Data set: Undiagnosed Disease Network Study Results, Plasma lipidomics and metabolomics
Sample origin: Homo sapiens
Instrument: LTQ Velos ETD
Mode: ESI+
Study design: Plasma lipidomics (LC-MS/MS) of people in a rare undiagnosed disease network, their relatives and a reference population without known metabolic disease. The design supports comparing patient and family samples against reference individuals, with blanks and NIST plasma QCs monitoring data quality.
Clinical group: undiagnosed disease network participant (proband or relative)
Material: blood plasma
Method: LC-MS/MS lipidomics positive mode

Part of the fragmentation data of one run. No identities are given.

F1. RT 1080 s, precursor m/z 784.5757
- 184.0271/100
- 185.0287/19
- 186.0530/4
- 724.4791/13
- 725.4650/14
- 784.5838/5

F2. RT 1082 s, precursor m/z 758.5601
- 184.0345/100
- 185.0528/24
- 186.0741/8

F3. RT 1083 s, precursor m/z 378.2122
- 85.1219/10
- 96.1326/5
- 99.0143/41
- 101.1410/13
- 111.1100/30
- 113.0435/23
- 115.1403/34
- 123.1478/18
- 137.1385/7
- 141.1049/17
- 142.1299/10
- 143.1905/5
- 157.1570/31
- 171.1505/12
- 174.1844/5
- 181.1192/4
- 185.2008/4
- 199.1845/5
- 208.2012/4
- 231.1021/5
- 248.0912/42
- 251.1257/4
- 278.2658/4
- 300.3699/7
- 306.0413/4
- 316.3798/4
- 318.2976/23
- 320.3101/5
- 330.2415/4
- 333.3270/4
- 336.3128/12
- 343.2306/15
- 348.2525/5
- 349.9419/6
- 360.1688/100
- 361.1378/71

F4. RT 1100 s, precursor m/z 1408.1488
- 685.6599/2
- 686.7113/3
- 703.7126/86
- 704.6388/100
- 705.6055/20
- 717.6846/4
- 718.6711/5
- 886.7446/63
- 887.6921/86
- 888.6571/21

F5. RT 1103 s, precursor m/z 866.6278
- 347.2289/2
- 681.8314/4
- 807.7743/16
- 808.7272/100
- 828.7039/15
- 829.8583/5
- 836.7772/3
- 848.7095/16
- 849.3937/3

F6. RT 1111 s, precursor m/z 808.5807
- 184.0556/100
- 185.0190/12
- 186.0706/2

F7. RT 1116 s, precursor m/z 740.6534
- 184.0597/100
- 185.0444/21
- 186.0771/7
- 599.5234/5
- 710.8095/9
- 721.9099/3
- 722.6760/13
- 740.6543/5

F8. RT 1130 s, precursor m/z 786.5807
- 124.9999/4
- 184.0736/100
- 185.0771/39
- 186.0779/36
- 187.0813/8
- 645.4844/4

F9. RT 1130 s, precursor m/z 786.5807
- 184.0426/100
- 185.0511/41
- 186.0614/37
- 187.1187/7
- 645.5850/10
- 743.5330/14

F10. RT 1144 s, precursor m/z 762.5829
- 125.0000/4
- 184.0736/100
- 185.0772/43
- 186.0780/46
- 187.0813/11

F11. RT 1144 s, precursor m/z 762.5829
- 184.0927/100
- 185.0747/52
- 186.0688/54
- 187.0579/14

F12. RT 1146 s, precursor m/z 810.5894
- 184.0723/100
- 185.0665/20
- 186.0389/2
